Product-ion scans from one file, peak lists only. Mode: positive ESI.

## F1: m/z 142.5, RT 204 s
{"msms": [[59.9, 3], [73.9, 74], [74.8, 12], [75.9, 13], [82.8, 3], [95.9, 81], [96.9, 100], [97.9, 20], [100.9, 27], [112.8, 4], [114.0, 8], [114.9, 3], [123.8, 19], [124.9, 10], [134.6, 4]]}

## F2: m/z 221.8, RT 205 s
{"msms": [[86.1, 10], [104.0, 28], [107.9, 8], [116.9, 8], [117.9, 14], [149.8, 9], [154.6, 13], [162.9, 83], [171.0, 8], [175.0, 54], [175.9, 26], [178.0, 14], [185.0, 13], [193.1, 9], [194.2, 8], [197.8, 10], [200.4, 19], [201.0, 12], [203.1, 100], [203.9, 72], [205.1, 16], [212.9, 14]]}

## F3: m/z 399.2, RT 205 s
{"msms": [[135.9, 2], [207.1, 3], [245.9, 3], [250.0, 100], [264.0, 3], [270.0, 5], [283.0, 3], [284.1, 3], [298.0, 49], [301.0, 2], [354.0, 2], [356.0, 2], [380.2, 15], [381.1, 15], [382.0, 43], [382.9, 4]]}

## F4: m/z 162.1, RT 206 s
{"msms": [[59.3, 2], [59.9, 100], [83.8, 97], [84.8, 6], [86.0, 2], [89.9, 45], [101.0, 3], [101.9, 25], [102.9, 89], [114.8, 13], [115.9, 4], [118.0, 2], [119.8, 3], [129.9, 52], [132.9, 56], [135.0, 3], [142.9, 54], [143.9, 46], [144.9, 4], [151.0, 3], [152.5, 3], [153.3, 3]]}

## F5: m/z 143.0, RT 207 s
{"msms": [[84.0, 6], [97.8, 39], [100.9, 2], [102.0, 13], [114.8, 100], [116.1, 7], [124.9, 3], [126.0, 8]]}

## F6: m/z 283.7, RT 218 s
{"msms": [[151.0, 2], [151.9, 85], [153.0, 6], [154.0, 100], [155.0, 8], [192.0, 2], [192.5, 7], [193.2, 6], [265.0, 67], [266.0, 12], [273.7, 6]]}

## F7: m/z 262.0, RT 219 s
{"msms": [[85.9, 12], [131.9, 70], [132.9, 4], [230.0, 6], [243.1, 5], [244.1, 12], [245.0, 100]]}

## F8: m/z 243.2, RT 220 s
{"msms": [[85.9, 20], [197.0, 17], [198.0, 100], [216.1, 10], [225.0, 18], [226.2, 4], [229.0, 11]]}

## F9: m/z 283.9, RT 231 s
{"msms": [[150.9, 2], [151.9, 81], [152.9, 5], [153.9, 100], [155.0, 8], [192.0, 2], [192.7, 12], [265.1, 66], [266.0, 12], [273.6, 4], [274.1, 3]]}

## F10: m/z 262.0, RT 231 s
{"msms": [[85.9, 11], [132.0, 77], [133.0, 5], [230.0, 6], [243.0, 4], [244.1, 15], [245.0, 100]]}

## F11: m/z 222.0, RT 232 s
{"msms": [[117.3, 6], [118.0, 6], [151.0, 9], [152.8, 7], [160.0, 6], [162.8, 58], [174.9, 18], [176.1, 23], [177.0, 22], [178.2, 14], [179.0, 6], [185.1, 6], [185.9, 13], [192.1, 10], [195.1, 6], [200.5, 27], [203.0, 100], [204.0, 54], [205.1, 29], [209.4, 15], [213.1, 7], [213.7, 27]]}

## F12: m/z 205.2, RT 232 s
{"msms": [[74.1, 26], [95.1, 10], [125.7, 42], [127.0, 9], [134.8, 5], [138.1, 7], [143.9, 16], [150.0, 13], [158.3, 15], [158.9, 5], [161.2, 26], [162.0, 19], [163.0, 20], [176.0, 100], [177.2, 10], [186.0, 15], [187.1, 22]]}

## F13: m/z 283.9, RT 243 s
{"msms": [[151.9, 71], [152.9, 4], [154.0, 100], [154.9, 6], [192.4, 6], [193.1, 4], [265.0, 54], [266.1, 12], [273.5, 2], [274.0, 2]]}

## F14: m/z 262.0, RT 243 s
{"msms": [[85.9, 11], [131.9, 78], [132.9, 5], [230.0, 5], [243.1, 5], [244.1, 14], [245.0, 100]]}

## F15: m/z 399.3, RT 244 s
{"msms": [[136.0, 3], [207.1, 3], [230.0, 3], [250.0, 100], [264.0, 3], [270.0, 4], [283.1, 2], [284.1, 3], [285.1, 2], [298.0, 45], [301.1, 2], [356.1, 3], [380.1, 12], [381.1, 15], [382.0, 39], [383.0, 4]]}

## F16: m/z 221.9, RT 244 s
{"msms": [[86.0, 8], [91.9, 10], [103.9, 39], [118.1, 16], [149.2, 8], [161.3, 7], [162.9, 75], [175.0, 40], [176.1, 13], [177.0, 17], [177.9, 11], [180.0, 9], [188.8, 6], [190.9, 7], [192.3, 17], [193.1, 25], [194.1, 16], [203.1, 100], [204.0, 77], [205.1, 30], [212.6, 6], [213.7, 32]]}

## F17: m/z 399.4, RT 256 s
{"msms": [[135.9, 3], [187.0, 2], [250.0, 100], [264.0, 5], [269.9, 2], [283.1, 2], [284.1, 2], [285.1, 2], [298.0, 47], [380.1, 8], [381.1, 9], [382.0, 20], [383.0, 2]]}

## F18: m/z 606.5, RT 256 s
{"msms": [[330.0, 33], [331.0, 6], [332.0, 3], [348.0, 16], [349.0, 3], [355.0, 9], [557.1, 4], [558.1, 2], [560.1, 8], [561.1, 4], [572.1, 5], [586.6, 4], [587.1, 100], [588.0, 52], [589.0, 18], [590.0, 5]]}

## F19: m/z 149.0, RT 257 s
{"msms": [[101.9, 13], [129.6, 3], [130.1, 100], [130.9, 12]]}

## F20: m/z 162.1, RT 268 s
{"msms": [[59.9, 100], [83.8, 77], [84.8, 5], [85.9, 2], [89.8, 37], [101.9, 19], [102.8, 85], [114.9, 10], [116.0, 3], [129.9, 41], [130.9, 2], [132.9, 38], [134.0, 3], [135.0, 2], [142.9, 43], [143.9, 41], [144.9, 4], [152.1, 3]]}

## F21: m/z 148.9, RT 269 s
{"msms": [[101.9, 14], [130.0, 100], [130.9, 13]]}

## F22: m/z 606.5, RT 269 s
{"msms": [[330.0, 32], [331.0, 7], [332.0, 4], [348.0, 17], [349.1, 3], [355.0, 14], [481.1, 2], [557.1, 5], [560.1, 11], [561.1, 4], [562.1, 2], [572.0, 7], [587.1, 100], [588.0, 58], [589.0, 23], [590.0, 6]]}

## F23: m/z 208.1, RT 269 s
{"msms": [[83.8, 9], [110.0, 4], [122.9, 13], [125.0, 19], [136.0, 12], [136.9, 8], [140.0, 32], [148.0, 3], [149.1, 4], [152.8, 6], [161.9, 3], [164.0, 11], [164.9, 3], [166.1, 26], [179.1, 8], [180.0, 3], [181.0, 75], [189.0, 10], [189.9, 100], [190.9, 24], [192.0, 37], [199.4, 3]]}

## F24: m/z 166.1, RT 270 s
{"msms": [[80.0, 6], [82.9, 4], [109.9, 100], [122.1, 18], [133.9, 3], [136.0, 2], [137.0, 14], [137.8, 44], [148.1, 7], [148.9, 8]]}

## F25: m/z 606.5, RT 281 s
{"msms": [[330.0, 37], [331.0, 6], [332.0, 3], [345.0, 3], [347.0, 2], [347.9, 18], [349.0, 3], [355.0, 10], [557.0, 6], [558.0, 2], [560.2, 9], [561.0, 3], [572.0, 5], [587.0, 100], [588.1, 57], [589.1, 22], [590.1, 6]]}

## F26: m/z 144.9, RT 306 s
{"msms": [[84.0, 36], [86.8, 9], [88.0, 10], [98.0, 100], [98.8, 32], [99.8, 9], [101.0, 9], [102.0, 30], [114.0, 11], [114.9, 11], [116.0, 11], [116.8, 23], [118.0, 14], [126.0, 58], [126.8, 11], [128.0, 27], [129.0, 8], [130.7, 9], [132.3, 30], [134.7, 10], [135.6, 10], [140.3, 12]]}

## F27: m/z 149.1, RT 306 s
{"msms": [[101.9, 13], [130.1, 100], [130.9, 12]]}

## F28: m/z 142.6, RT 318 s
{"msms": [[59.9, 4], [73.9, 44], [74.8, 6], [76.0, 9], [83.8, 3], [95.9, 53], [96.9, 100], [98.0, 12], [100.9, 29], [113.9, 7], [114.9, 2], [123.9, 17], [124.9, 8], [130.1, 4], [134.5, 20]]}

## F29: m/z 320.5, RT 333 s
{"msms": [[140.0, 64], [158.8, 3], [169.9, 3], [187.9, 4], [189.9, 57], [191.0, 4], [192.0, 100], [201.1, 4], [203.0, 3], [204.2, 11], [260.0, 2], [261.1, 9], [273.9, 2], [275.0, 2], [278.1, 2], [296.8, 2], [301.1, 21], [302.1, 16], [303.0, 43], [304.0, 13]]}

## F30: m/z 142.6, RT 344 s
{"msms": [[59.8, 7], [73.9, 46], [74.9, 8], [75.9, 8], [84.0, 3], [95.9, 45], [96.9, 100], [98.0, 11], [100.8, 28], [113.8, 6], [121.5, 2], [122.5, 5], [123.9, 18], [125.0, 10], [129.9, 4], [130.6, 3], [131.2, 19], [133.9, 6], [134.5, 33]]}

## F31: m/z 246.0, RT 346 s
{"msms": [[99.9, 35], [120.0, 47], [128.9, 19], [140.0, 13], [155.9, 23], [157.9, 10], [181.0, 75], [182.0, 9], [185.0, 15], [186.0, 14], [199.0, 12], [200.0, 13], [201.0, 11], [214.9, 14], [217.0, 98], [218.2, 17], [219.0, 7], [227.1, 50], [228.1, 71], [229.0, 35], [230.0, 100], [230.9, 20]]}

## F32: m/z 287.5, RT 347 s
{"msms": [[169.9, 5], [189.0, 5], [208.1, 4], [218.9, 7], [226.1, 4], [227.1, 10], [228.0, 3], [240.3, 5], [240.9, 100], [244.0, 6], [251.1, 5], [251.9, 3], [258.2, 5], [265.0, 5], [265.7, 3], [268.1, 19], [269.1, 40], [270.0, 12], [271.0, 16], [271.9, 3], [278.3, 5], [279.5, 5]]}

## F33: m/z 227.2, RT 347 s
{"msms": [[69.9, 4], [129.1, 2], [140.1, 6], [141.0, 8], [166.9, 4], [180.1, 10], [181.2, 100], [183.0, 16], [198.1, 5], [199.1, 10], [200.9, 6], [208.1, 72], [209.0, 84], [210.2, 13]]}

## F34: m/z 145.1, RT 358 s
{"msms": [[57.9, 14], [59.9, 17], [83.9, 56], [84.8, 5], [85.9, 8], [86.8, 24], [96.8, 16], [97.9, 70], [100.0, 13], [101.0, 13], [101.9, 24], [104.0, 18], [113.9, 11], [115.9, 10], [117.0, 7], [117.9, 26], [126.0, 57], [126.8, 12], [127.9, 100], [128.9, 36], [135.5, 14], [143.0, 5]]}

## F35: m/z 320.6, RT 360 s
{"msms": [[139.9, 19], [158.9, 5], [188.0, 3], [189.9, 60], [192.0, 100], [201.0, 3], [204.0, 6], [245.9, 2], [261.0, 7], [275.1, 2], [301.2, 9], [302.0, 11], [303.0, 43], [304.0, 12]]}

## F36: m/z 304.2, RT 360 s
{"msms": [[128.0, 7], [137.9, 7], [158.9, 8], [163.2, 3], [175.1, 3], [189.9, 7], [191.9, 13], [213.0, 6], [232.0, 7], [240.0, 5], [242.9, 18], [250.1, 2], [257.2, 2], [259.1, 6], [260.0, 41], [261.0, 30], [262.2, 3], [275.1, 11], [276.0, 27], [285.0, 100], [286.1, 10], [287.2, 4]]}

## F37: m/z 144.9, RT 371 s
{"msms": [[57.8, 12], [74.0, 5], [84.0, 27], [85.9, 5], [97.0, 20], [97.9, 67], [98.9, 20], [100.9, 4], [102.0, 25], [103.1, 6], [113.4, 4], [113.9, 8], [114.9, 10], [116.9, 6], [124.0, 5], [125.9, 52], [127.0, 16], [128.0, 100], [129.9, 6], [132.2, 8], [134.4, 18], [135.1, 27]]}

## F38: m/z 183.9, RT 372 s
{"msms": [[96.9, 5], [104.0, 6], [105.0, 5], [111.9, 6], [125.0, 31], [136.9, 10], [138.0, 24], [140.0, 5], [152.1, 4], [152.9, 8], [153.7, 4], [155.1, 8], [156.0, 10], [162.5, 5], [164.9, 32], [166.0, 100], [167.0, 8], [171.2, 19], [171.9, 7], [173.9, 9], [174.5, 22], [175.0, 4]]}

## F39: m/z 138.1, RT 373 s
{"msms": [[81.1, 4], [82.0, 10], [94.9, 100], [110.0, 13], [119.0, 11], [120.0, 79], [120.9, 8], [122.9, 23]]}

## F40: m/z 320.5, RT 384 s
{"msms": [[139.9, 14], [158.9, 6], [169.9, 3], [188.0, 5], [189.9, 66], [190.9, 2], [191.9, 100], [201.0, 4], [203.0, 2], [204.0, 14], [246.1, 2], [260.0, 5], [261.0, 10], [262.0, 3], [274.1, 2], [275.1, 4], [292.7, 2], [301.1, 33], [302.1, 18], [303.0, 46], [304.0, 16]]}

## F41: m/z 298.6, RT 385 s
{"msms": [[117.9, 2], [140.0, 2], [167.9, 54], [169.9, 27], [211.0, 2], [239.2, 4], [253.9, 31], [255.0, 8], [263.0, 2], [265.9, 7], [266.9, 2], [269.2, 2], [271.0, 4], [280.0, 4], [281.0, 100], [282.1, 3], [288.4, 4], [289.1, 2]]}

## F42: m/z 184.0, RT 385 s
{"msms": [[83.9, 4], [96.9, 5], [104.0, 3], [111.1, 3], [111.8, 9], [123.0, 4], [124.9, 25], [137.0, 18], [138.0, 21], [139.9, 8], [147.0, 4], [153.0, 6], [155.1, 7], [156.0, 7], [160.5, 6], [165.0, 32], [166.0, 100], [167.0, 14], [171.4, 12], [173.9, 4], [174.5, 16], [175.5, 5]]}

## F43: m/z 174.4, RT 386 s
{"msms": [[129.7, 4], [138.5, 5], [143.9, 7], [146.9, 2], [148.1, 3], [151.6, 6], [152.5, 6], [153.1, 8], [154.3, 3], [160.4, 100], [161.0, 6], [165.2, 27], [166.0, 12]]}

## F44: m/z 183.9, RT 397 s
{"msms": [[97.0, 4], [104.1, 4], [105.0, 5], [111.9, 10], [123.0, 7], [124.9, 13], [136.9, 17], [138.0, 27], [138.9, 8], [140.1, 5], [147.0, 3], [153.2, 9], [155.0, 6], [156.0, 9], [160.4, 6], [162.5, 10], [164.9, 51], [166.0, 100], [167.1, 4], [171.3, 18], [174.3, 37], [175.1, 5]]}

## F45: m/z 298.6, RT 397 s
{"msms": [[118.0, 2], [167.9, 58], [169.0, 2], [169.9, 22], [211.0, 2], [239.1, 3], [254.0, 26], [255.1, 3], [263.0, 3], [265.9, 6], [271.0, 3], [281.0, 100], [281.9, 5], [288.6, 7]]}

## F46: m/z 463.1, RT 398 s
{"msms": [[315.2, 8], [334.1, 7], [338.0, 11], [339.0, 30], [340.1, 45], [343.1, 21], [346.0, 14], [347.2, 26], [348.2, 28], [356.0, 18], [357.0, 48], [357.9, 100], [365.1, 40], [366.3, 20], [403.0, 52], [418.0, 16], [419.0, 26], [435.5, 17], [436.5, 21], [444.1, 46], [445.1, 72], [446.1, 22]]}

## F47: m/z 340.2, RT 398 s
{"msms": [[257.2, 6], [263.0, 4], [274.1, 9], [279.1, 21], [280.1, 13], [289.9, 16], [291.1, 38], [291.8, 26], [293.1, 4], [297.8, 5], [304.9, 13], [306.0, 100], [307.1, 90], [321.1, 22], [322.0, 4], [323.0, 3], [323.6, 19], [324.1, 32], [324.9, 72], [326.0, 6], [339.9, 6]]}

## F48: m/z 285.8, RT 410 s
{"msms": [[136.0, 2], [153.9, 6], [155.0, 4], [155.9, 23], [167.9, 47], [188.0, 4], [189.0, 3], [208.0, 4], [225.0, 3], [226.1, 5], [227.0, 3], [239.2, 4], [240.0, 3], [241.0, 6], [250.1, 3], [251.0, 5], [254.9, 7], [257.0, 9], [267.0, 100], [268.1, 42], [269.1, 13], [271.1, 3]]}

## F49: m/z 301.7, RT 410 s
{"msms": [[151.9, 20], [169.9, 15], [172.0, 100], [173.0, 5], [241.0, 4], [256.1, 15], [257.0, 4], [258.0, 11], [263.2, 6], [271.0, 4], [276.1, 61], [277.0, 9], [278.3, 6], [280.9, 6], [283.0, 67], [284.1, 20], [285.1, 3], [286.0, 16], [287.0, 8], [292.8, 3], [293.6, 34], [294.4, 70]]}

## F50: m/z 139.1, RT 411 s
{"msms": [[67.9, 5], [69.9, 13], [94.9, 2], [96.0, 5], [110.1, 14], [111.0, 11], [121.0, 3], [122.0, 100]]}

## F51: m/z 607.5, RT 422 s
{"msms": [[330.1, 19], [331.0, 16], [332.0, 6], [347.0, 2], [348.0, 10], [349.0, 10], [350.0, 3], [355.0, 5], [356.0, 5], [357.0, 2], [507.3, 3], [558.1, 5], [559.1, 2], [561.1, 8], [562.1, 4], [573.0, 5], [574.0, 2], [588.1, 100], [589.1, 67], [590.1, 18], [591.0, 4]]}

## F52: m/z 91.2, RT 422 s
{"msms": [[58.8, 100], [72.9, 19], [78.8, 12]]}

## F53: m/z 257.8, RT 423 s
{"msms": [[140.0, 100], [141.0, 5], [198.0, 5], [210.0, 18], [213.0, 4], [231.0, 4], [239.1, 4], [240.0, 8], [241.0, 5], [243.0, 29], [244.1, 2]]}

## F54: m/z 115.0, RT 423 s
{"msms": [[68.8, 3], [69.8, 69], [78.9, 9], [85.8, 100], [87.0, 9], [95.9, 15], [96.9, 26], [98.0, 3]]}

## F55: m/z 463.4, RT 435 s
{"msms": [[338.0, 15], [339.0, 37], [340.0, 48], [343.0, 20], [347.1, 40], [348.2, 26], [349.1, 17], [356.0, 35], [356.9, 61], [357.9, 90], [365.1, 46], [366.2, 21], [373.1, 13], [403.1, 52], [404.1, 15], [418.1, 27], [419.1, 21], [435.7, 16], [436.4, 15], [444.1, 49], [445.1, 100], [446.1, 44]]}

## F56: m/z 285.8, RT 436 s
{"msms": [[153.9, 10], [155.9, 38], [167.9, 52], [188.0, 5], [208.2, 4], [212.0, 4], [221.0, 4], [225.0, 4], [226.0, 5], [227.1, 4], [240.1, 3], [241.0, 7], [251.2, 8], [255.1, 8], [257.0, 7], [258.2, 4], [267.0, 100], [268.1, 41], [269.1, 16], [271.0, 6], [275.8, 5], [276.6, 5]]}

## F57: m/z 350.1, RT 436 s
{"msms": [[137.9, 4], [170.0, 3], [188.0, 4], [229.1, 3], [230.0, 21], [235.0, 5], [236.1, 4], [253.1, 6], [254.1, 17], [259.9, 14], [261.1, 3], [272.0, 4], [289.9, 100], [304.1, 3], [305.1, 6], [306.2, 9], [314.0, 6], [320.2, 3], [331.1, 22], [332.1, 61], [333.1, 9], [334.4, 4]]}

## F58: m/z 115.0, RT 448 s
{"msms": [[68.9, 2], [69.9, 60], [78.9, 7], [85.8, 100], [86.9, 9], [95.9, 16], [96.9, 21], [97.9, 5]]}

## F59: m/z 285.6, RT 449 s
{"msms": [[151.9, 13], [152.9, 11], [153.9, 21], [155.0, 15], [155.9, 27], [166.0, 4], [167.8, 46], [208.1, 4], [225.2, 4], [226.0, 4], [239.0, 4], [240.1, 4], [241.0, 5], [251.0, 6], [254.9, 5], [257.1, 8], [266.1, 24], [267.0, 100], [268.1, 37], [269.1, 15], [270.9, 5], [276.4, 7]]}

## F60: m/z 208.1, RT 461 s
{"msms": [[69.8, 6], [83.8, 11], [109.8, 7], [123.0, 12], [124.8, 18], [136.0, 8], [137.1, 7], [139.9, 38], [153.0, 6], [161.0, 6], [162.1, 6], [163.1, 6], [164.0, 21], [164.9, 6], [165.9, 37], [179.1, 7], [180.0, 6], [181.0, 95], [188.9, 25], [189.9, 100], [190.9, 22], [192.0, 55]]}

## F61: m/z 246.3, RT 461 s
{"msms": [[99.9, 20], [118.0, 100], [120.0, 29], [129.0, 8], [140.0, 12], [156.0, 14], [158.0, 9], [180.9, 57], [187.0, 6], [199.1, 9], [200.0, 13], [201.0, 13], [215.0, 10], [217.0, 57], [218.0, 7], [219.1, 7], [227.0, 37], [228.0, 47], [229.0, 45], [229.9, 67], [231.0, 12], [232.0, 6]]}

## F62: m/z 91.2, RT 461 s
{"msms": [[58.9, 100], [78.8, 5], [79.4, 17], [87.6, 11], [91.0, 29]]}

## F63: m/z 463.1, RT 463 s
{"msms": [[235.1, 11], [338.0, 13], [338.9, 23], [340.0, 36], [343.2, 32], [347.1, 28], [348.1, 46], [349.2, 16], [355.9, 23], [357.0, 48], [358.0, 86], [365.1, 63], [366.2, 20], [373.0, 17], [401.1, 14], [402.1, 14], [403.0, 97], [418.0, 28], [419.2, 34], [436.6, 17], [444.1, 55], [445.1, 100]]}

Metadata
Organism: Streptomyces roseosporus
Instrument: LTQ FT
Time: day 2
Material: colony on agar
Extract: polar
Method: nanoDESI-MS, LTQ FT
Medium: agar medium
Treatment: untreated control
Title: Streptomyces roseosporus vs. bacterial signaling metabolite
